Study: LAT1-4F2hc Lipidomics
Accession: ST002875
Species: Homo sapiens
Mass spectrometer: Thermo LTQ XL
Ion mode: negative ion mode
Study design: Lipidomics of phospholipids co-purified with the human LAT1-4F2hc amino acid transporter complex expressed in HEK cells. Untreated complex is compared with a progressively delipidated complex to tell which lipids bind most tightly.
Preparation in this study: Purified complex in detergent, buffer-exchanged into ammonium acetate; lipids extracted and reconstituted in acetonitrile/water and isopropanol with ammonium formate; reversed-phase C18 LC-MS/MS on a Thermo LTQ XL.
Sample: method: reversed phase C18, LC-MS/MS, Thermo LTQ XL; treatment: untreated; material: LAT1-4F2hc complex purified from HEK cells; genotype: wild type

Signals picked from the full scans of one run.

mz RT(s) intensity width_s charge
971.727 1171 2.0e6 32 1
531.364 1171 1.1e6 32 1
543.317 1171 1.0e6 32 1
553.345 1171 7.7e5 32 1
521.335 1171 6.2e5 32 1
772.458 1171 5.7e5 32 1
621.331 1171 2.4e5 32 -
1502.049 1171 2.2e5 31 1
611.303 1171 1.6e5 32 -
1560.007 1171 1.2e5 32 1
603.271 1171 9.8e4 32 -
606.431 1171 8.1e4 32 1
758.490 1171 7.7e4 39 1
762.558 1179 4.0e5 23 1
760.542 1179 1.5e5 31 -
782.487 1179 1.3e5 24 -
1244.929 1188 3.4e5 30 -
852.496 1188 2.1e5 22 1
930.513 1188 1.3e5 28 -
1302.882 1188 6.7e4 39 -
804.570 1194 8.3e6 28 1
794.542 1194 1.4e6 35 1
1564.141 1194 1.4e6 19 1
1590.153 1194 1.0e6 19 1
872.554 1194 9.0e5 28 1
859.523 1194 5.2e5 43 1
740.517 1194 4.0e5 36 1
1580.123 1194 3.0e5 27 1
940.539 1194 2.0e5 35 -
818.582 1194 1.9e5 27 -
797.541 1194 1.8e5 28 -
744.548 1194 1.6e5 28 -
1658.139 1194 1.2e5 27 1
1500.085 1194 7.1e4 28 -
1270.940 1194 5.3e4 43 -
773.528 1201 5.2e6 34 1
830.584 1201 3.4e6 27 1
885.539 1201 1.0e6 27 1
820.554 1201 5.6e5 34 1
898.567 1201 3.4e5 34 1
1616.166 1201 2.2e5 27 1
1533.096 1201 2.1e5 27 1
1432.059 1201 1.7e5 35 1
1596.096 1201 1.2e5 27 -
1559.111 1201 1.2e5 27 -
844.596 1201 8.2e4 27 1
1606.136 1201 7.9e4 27 1
770.564 1201 5.6e4 27 1
835.527 1207 3.2e6 28 1
672.492 1207 1.4e6 28 1
1621.109 1207 2.3e5 28 1
1459.078 1207 1.4e5 20 -
888.538 1207 1.4e5 27 1
1647.123 1207 1.3e5 28 1
730.449 1207 7.9e4 28 -
841.511 1207 6.4e4 28 1
966.555 1207 6.2e4 34 -
956.527 1207 5.7e4 28 1
861.542 1214 6.9e6 28 1
698.507 1214 8.7e5 34 1
919.497 1214 2.7e5 28 1
929.526 1214 2.5e5 28 -
766.532 1214 2.0e5 28 -
799.540 1214 1.3e5 35 1
856.598 1214 1.1e5 28 1
756.464 1214 7.0e4 29 -
831.483 1214 6.7e4 28 1
721.496 1214 5.3e4 41 -
747.512 1222 1.9e6 56 1
760.505 1222 6.5e5 37 1
774.474 1222 3.0e5 37 1
784.502 1222 2.9e5 37 1
1502.100 1222 1.2e5 37 1
815.496 1222 6.3e4 35 -
842.460 1222 5.7e4 22 -
805.467 1222 5.5e4 37 -
742.534 1229 8.3e6 38 1
716.519 1229 3.0e6 30 1
786.522 1229 1.0e6 38 1
810.518 1229 7.8e5 38 1
1486.072 1229 7.5e5 22 -
572.476 1229 6.5e5 22 -
788.573 1229 6.5e5 30 1
778.544 1229 1.2e5 30 -
1627.058 1229 8.1e4 30 1
814.586 1229 7.5e4 30 1
856.559 1229 6.4e4 30 -
790.590 1236 1.1e6 30 1
800.489 1236 7.5e5 38 1
1508.051 1236 4.8e5 22 -
780.560 1236 2.3e5 30 1
878.503 1236 1.8e5 38 1
858.575 1236 1.4e5 30 -
858.447 1236 1.4e5 38 -
868.474 1236 1.1e5 38 -
860.443 1236 7.0e4 30 -
724.523 1244 6.4e5 31 1
768.547 1244 4.2e5 51 1
1530.134 1244 3.1e5 31 -
816.604 1244 1.7e5 31 -
